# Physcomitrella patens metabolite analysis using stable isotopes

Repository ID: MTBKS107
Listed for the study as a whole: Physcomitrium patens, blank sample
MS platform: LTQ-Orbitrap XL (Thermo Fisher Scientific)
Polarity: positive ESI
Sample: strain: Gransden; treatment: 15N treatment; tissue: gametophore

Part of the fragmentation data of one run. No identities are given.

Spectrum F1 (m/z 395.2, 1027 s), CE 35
(276.0) 4
(334.5) 22
(335.3) 100

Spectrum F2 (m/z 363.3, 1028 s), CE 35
(114.1) 6
(115.2) 100
(116.2) 4
(247.2) 14
(289.4) 7
(303.2) 10
(316.3) 7
(317.3) 36

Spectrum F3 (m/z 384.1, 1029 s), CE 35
(348.3) 4
(348.9) 19
(366.8) 100

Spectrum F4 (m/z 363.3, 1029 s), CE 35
(114.3) 8
(115.1) 100
(116.2) 3
(247.3) 17
(289.3) 7
(303.3) 10
(316.5) 6
(317.3) 37

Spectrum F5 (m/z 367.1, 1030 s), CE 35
(231.0) 5
(249.0) 4
(265.1) 4
(291.1) 4
(303.2) 3
(319.1) 8
(330.8) 12
(348.3) 13
(349.0) 100

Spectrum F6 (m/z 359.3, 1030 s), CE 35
(114.1) 100
(244.3) 17
(286.3) 9
(300.3) 12
(314.3) 45
(341.1) 5

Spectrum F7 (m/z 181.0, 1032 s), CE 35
(114.1) 11
(115.1) 15
(140.1) 4
(163.1) 100

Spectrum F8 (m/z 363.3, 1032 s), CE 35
(115.1) 100
(219.2) 3
(247.2) 22
(289.4) 7
(303.3) 21
(317.2) 42
(345.3) 5

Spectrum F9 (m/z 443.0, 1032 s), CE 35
(397.0) 100

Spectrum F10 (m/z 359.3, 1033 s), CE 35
(114.1) 100
(244.2) 24
(272.3) 3
(286.3) 6
(299.7) 7
(300.4) 16
(314.2) 43
(317.9) 4
(341.0) 17
(349.9) 6

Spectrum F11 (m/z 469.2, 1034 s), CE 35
(185.2) 4
(203.2) 8
(220.2) 28
(221.2) 100

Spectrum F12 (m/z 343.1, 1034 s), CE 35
(163.1) 44
(181.1) 100
(213.2) 23
(255.4) 5
(282.2) 7
(283.2) 51
(325.1) 9

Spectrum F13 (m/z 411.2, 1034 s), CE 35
(163.1) 15
(249.2) 4
(331.2) 6
(357.1) 4
(365.1) 9
(375.2) 30
(393.1) 100

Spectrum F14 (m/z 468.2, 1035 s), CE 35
(202.1) 7
(220.1) 100
(450.1) 7

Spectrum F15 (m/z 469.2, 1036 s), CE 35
(185.1) 4
(203.2) 7
(220.3) 30
(221.2) 100
(222.1) 3
(451.2) 3

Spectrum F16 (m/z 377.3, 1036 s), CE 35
(246.4) 7
(247.2) 50
(289.3) 9
(317.1) 100

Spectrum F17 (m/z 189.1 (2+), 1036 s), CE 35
(59.1) 21
(60.1) 29
(61.1) 15
(131.1) 4
(159.1) 10
(203.2) 4
(218.4) 4
(219.3) 12
(247.3) 3
(288.2) 27
(289.3) 100
(290.3) 16
(302.2) 3
(303.3) 7
(316.3) 12
(317.3) 41
(318.3) 13
(319.4) 3

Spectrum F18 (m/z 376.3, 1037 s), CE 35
(245.4) 17
(246.2) 53
(247.2) 12
(287.4) 3
(288.3) 11
(315.3) 25
(316.3) 100
(317.3) 20

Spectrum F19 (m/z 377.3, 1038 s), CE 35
(246.2) 16
(247.2) 58
(248.3) 9
(288.3) 3
(289.3) 13
(316.2) 31
(317.3) 100
(318.3) 18

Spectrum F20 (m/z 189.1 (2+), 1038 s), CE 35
(59.0) 21
(60.0) 23
(61.1) 14
(159.2) 12
(203.2) 3
(218.3) 5
(219.2) 10
(247.2) 4
(288.2) 29
(289.3) 100
(290.3) 15
(303.2) 7
(316.3) 9
(317.3) 42
(318.3) 11
(319.3) 4

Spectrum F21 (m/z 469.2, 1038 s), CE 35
(185.1) 3
(203.1) 8
(220.3) 10
(221.1) 100
(451.1) 6

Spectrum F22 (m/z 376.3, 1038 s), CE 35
(245.3) 17
(246.2) 52
(247.3) 13
(287.4) 4
(288.3) 9
(315.3) 25
(316.3) 100
(317.3) 22

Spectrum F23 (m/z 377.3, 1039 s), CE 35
(246.2) 17
(247.2) 59
(248.3) 7
(288.4) 3
(289.4) 11
(315.7) 4
(316.4) 28
(317.3) 100
(318.3) 17

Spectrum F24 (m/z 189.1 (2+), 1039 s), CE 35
(59.0) 23
(60.0) 23
(61.0) 16
(159.0) 12
(203.4) 3
(216.9) 3
(218.2) 4
(219.3) 12
(247.2) 5
(288.2) 32
(289.2) 100
(290.3) 11
(303.4) 7
(316.3) 12
(317.3) 42
(318.2) 15
(319.3) 4

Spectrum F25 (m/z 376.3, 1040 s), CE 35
(245.2) 13
(246.2) 56
(247.3) 13
(288.3) 10
(315.4) 26
(316.3) 100
(317.3) 20

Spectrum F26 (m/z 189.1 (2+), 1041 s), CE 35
(59.1) 36
(60.1) 33
(61.1) 23
(158.5) 5
(159.1) 8
(217.2) 5
(218.3) 8
(219.2) 12
(286.4) 10
(287.3) 24
(288.3) 35
(289.3) 100
(290.3) 17
(303.3) 8
(315.3) 12
(316.3) 17
(317.3) 41
(318.3) 14

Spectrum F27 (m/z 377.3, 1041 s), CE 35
(246.4) 9
(247.2) 60
(289.3) 13
(316.5) 22
(317.3) 100

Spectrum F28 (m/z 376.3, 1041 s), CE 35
(245.2) 20
(246.2) 54
(247.2) 12
(287.3) 3
(288.3) 11
(315.4) 34
(316.3) 100
(317.3) 21

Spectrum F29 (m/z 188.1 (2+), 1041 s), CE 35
(58.1) 11
(59.1) 40
(60.1) 32
(61.0) 14
(158.0) 11
(158.8) 8
(217.2) 9
(218.2) 13
(246.3) 6
(286.4) 32
(287.3) 71
(288.3) 100
(289.3) 17
(301.3) 7
(314.3) 9
(315.3) 31
(316.3) 35
(317.4) 13

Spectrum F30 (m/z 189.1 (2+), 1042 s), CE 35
(59.0) 30
(60.1) 29
(61.0) 18
(158.5) 6
(159.2) 7
(217.3) 5
(219.3) 10
(286.3) 8
(287.2) 29
(288.4) 39
(289.3) 100
(290.2) 13
(303.3) 8
(315.3) 12
(316.4) 18
(317.3) 40
(318.4) 10
(319.3) 6

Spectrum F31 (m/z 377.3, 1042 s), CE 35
(246.2) 5
(247.2) 51
(289.3) 9
(317.2) 100

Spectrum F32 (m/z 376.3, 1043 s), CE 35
(245.2) 17
(246.2) 58
(247.2) 12
(287.4) 4
(288.3) 10
(315.4) 34
(316.3) 100
(317.3) 20

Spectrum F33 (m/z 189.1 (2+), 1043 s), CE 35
(59.1) 19
(60.0) 20
(61.0) 14
(159.2) 10
(219.2) 14
(247.2) 6
(289.3) 100
(290.3) 20
(303.3) 5
(317.3) 40
(318.3) 11
(319.3) 5

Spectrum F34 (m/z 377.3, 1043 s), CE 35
(246.3) 19
(247.2) 59
(248.2) 9
(288.4) 4
(289.3) 11
(316.2) 31
(317.2) 100
(318.3) 19

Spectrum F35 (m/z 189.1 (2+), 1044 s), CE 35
(59.1) 27
(60.0) 27
(61.1) 17
(121.0) 4
(131.2) 3
(159.1) 13
(203.2) 4
(218.2) 4
(219.2) 12
(247.3) 4
(288.2) 28
(289.2) 100
(290.2) 18
(303.3) 7
(316.3) 14
(317.3) 40
(318.3) 13
(319.3) 5

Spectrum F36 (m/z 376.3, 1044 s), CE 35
(245.5) 23
(246.2) 50
(247.2) 14
(288.3) 12
(315.4) 35
(316.3) 100
(317.3) 24

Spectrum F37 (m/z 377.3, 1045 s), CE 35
(246.2) 16
(247.2) 59
(248.3) 9
(288.4) 4
(289.3) 10
(316.2) 32
(317.2) 100
(318.3) 18

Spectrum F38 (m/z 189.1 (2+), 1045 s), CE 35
(59.0) 25
(60.1) 26
(61.1) 18
(121.2) 4
(131.0) 4
(159.0) 13
(203.2) 4
(218.2) 3
(219.2) 11
(247.2) 4
(288.3) 32
(289.2) 100
(290.3) 18
(303.3) 9
(316.2) 12
(317.2) 43
(318.3) 16
(319.4) 5

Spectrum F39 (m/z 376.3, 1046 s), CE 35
(245.2) 17
(246.2) 54
(247.2) 13
(287.3) 3
(288.3) 11
(315.3) 29
(316.3) 100
(317.3) 22

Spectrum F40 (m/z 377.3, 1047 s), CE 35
(246.3) 20
(247.2) 58
(248.2) 8
(289.3) 10
(315.6) 6
(316.3) 29
(317.3) 100
(318.3) 17

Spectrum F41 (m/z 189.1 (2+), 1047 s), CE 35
(59.0) 27
(60.0) 22
(61.1) 18
(147.0) 15
(159.0) 11
(203.4) 5
(219.2) 10
(221.3) 3
(247.3) 4
(288.3) 27
(289.2) 100
(290.3) 17
(303.4) 12
(316.3) 12
(317.2) 45
(318.3) 15
(319.4) 4

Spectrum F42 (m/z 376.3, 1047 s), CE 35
(245.2) 18
(246.2) 60
(247.2) 13
(288.3) 10
(315.4) 37
(316.2) 100
(317.3) 27

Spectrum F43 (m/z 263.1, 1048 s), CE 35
(87.1) 25
(132.3) 8
(133.1) 100
(134.1) 6
(199.1) 7
(244.3) 3
(245.2) 36
(246.2) 5

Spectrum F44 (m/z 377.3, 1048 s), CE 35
(246.1) 6
(247.2) 54
(289.3) 10
(316.5) 16
(317.3) 100

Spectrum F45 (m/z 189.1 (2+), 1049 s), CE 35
(59.0) 13
(60.1) 12
(61.2) 8
(145.1) 11
(147.1) 100
(159.0) 6
(171.1) 5
(219.2) 6
(274.3) 3
(275.2) 11
(288.4) 16
(289.3) 36
(290.3) 6
(303.2) 3
(316.3) 8
(317.3) 19
(318.4) 5

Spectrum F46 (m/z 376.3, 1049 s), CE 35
(245.2) 7
(246.2) 43
(247.2) 10
(288.3) 11
(315.5) 21
(316.3) 100
(317.2) 26

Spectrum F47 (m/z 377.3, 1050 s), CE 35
(247.2) 25
(289.4) 6
(316.2) 7
(317.3) 100

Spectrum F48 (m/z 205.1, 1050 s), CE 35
(188.2) 100

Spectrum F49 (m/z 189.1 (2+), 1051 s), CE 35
(59.1) 3
(60.0) 3
(145.1) 11
(146.2) 4
(147.1) 100
(274.3) 5
(275.2) 13
(289.4) 5

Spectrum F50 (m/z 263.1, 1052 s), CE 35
(87.1) 26
(132.3) 10
(133.1) 100
(134.1) 5
(199.1) 8
(245.1) 41
(246.1) 4

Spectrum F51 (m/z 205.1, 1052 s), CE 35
(188.1) 100

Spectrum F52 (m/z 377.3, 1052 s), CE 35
(247.2) 7
(289.4) 4
(316.5) 20
(317.3) 100

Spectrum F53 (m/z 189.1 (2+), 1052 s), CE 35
(59.0) 4
(60.1) 4
(145.2) 11
(147.0) 100
(171.2) 4
(274.2) 6
(275.2) 24
(276.3) 3

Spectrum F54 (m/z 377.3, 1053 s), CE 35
(247.2) 4
(316.4) 16
(317.3) 100

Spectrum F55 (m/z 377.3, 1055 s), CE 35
(316.2) 6
(317.3) 100

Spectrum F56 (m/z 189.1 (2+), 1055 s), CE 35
(59.1) 8
(60.1) 8
(145.1) 11
(146.2) 5
(147.1) 100
(171.1) 3
(274.2) 14
(275.3) 49
(276.2) 6

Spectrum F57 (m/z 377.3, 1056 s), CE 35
(289.3) 3
(316.2) 32
(317.3) 100
(318.3) 16

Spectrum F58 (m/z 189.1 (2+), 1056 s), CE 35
(59.1) 9
(60.1) 9
(145.1) 13
(147.0) 100
(171.1) 3
(274.2) 20
(275.3) 56
(276.3) 6

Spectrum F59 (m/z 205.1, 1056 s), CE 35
(188.1) 100

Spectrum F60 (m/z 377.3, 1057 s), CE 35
(316.2) 34
(317.3) 100
(318.3) 18

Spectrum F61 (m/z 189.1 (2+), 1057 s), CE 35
(59.0) 14
(60.1) 14
(145.2) 10
(147.1) 100
(274.2) 27
(275.2) 85
(276.3) 9

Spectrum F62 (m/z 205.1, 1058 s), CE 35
(188.2) 100

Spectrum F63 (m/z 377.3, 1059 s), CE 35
(289.3) 3
(316.3) 31
(317.3) 100
(318.3) 16

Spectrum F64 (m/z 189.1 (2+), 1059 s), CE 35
(59.1) 16
(60.1) 16
(145.2) 9
(147.0) 100
(171.1) 4
(274.4) 31
(275.3) 83
(276.2) 10

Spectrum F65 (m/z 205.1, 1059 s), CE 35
(188.1) 100

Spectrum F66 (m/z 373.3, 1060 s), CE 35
(286.3) 3
(314.3) 100

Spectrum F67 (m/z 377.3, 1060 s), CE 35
(247.2) 3
(289.3) 3
(316.2) 33
(317.3) 100
(318.3) 18

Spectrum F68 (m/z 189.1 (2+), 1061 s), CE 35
(59.0) 12
(60.1) 15
(145.1) 11
(147.1) 100
(171.2) 3
(274.3) 23
(275.2) 77
(276.2) 11
(317.2) 3

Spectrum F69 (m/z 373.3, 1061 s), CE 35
(244.2) 4
(314.3) 100

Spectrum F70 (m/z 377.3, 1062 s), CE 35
(247.2) 5
(289.4) 4
(315.8) 5
(316.5) 45
(317.3) 100
(318.3) 20

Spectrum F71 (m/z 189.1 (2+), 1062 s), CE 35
(59.0) 12
(60.1) 12
(145.1) 12
(146.2) 5
(147.1) 100
(171.1) 4
(274.3) 22
(275.2) 69
(276.2) 10
(289.2) 4
(317.3) 3

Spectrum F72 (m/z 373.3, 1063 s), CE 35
(244.2) 5
(286.3) 3
(314.3) 100

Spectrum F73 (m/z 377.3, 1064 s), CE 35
(247.2) 7
(289.3) 4
(316.2) 32
(317.3) 100
(318.3) 17

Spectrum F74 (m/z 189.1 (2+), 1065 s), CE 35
(59.0) 13
(60.1) 12
(145.1) 13
(146.4) 8
(147.1) 100
(171.2) 4
(274.3) 17
(275.2) 70
(276.2) 10
(289.3) 7
(317.3) 4
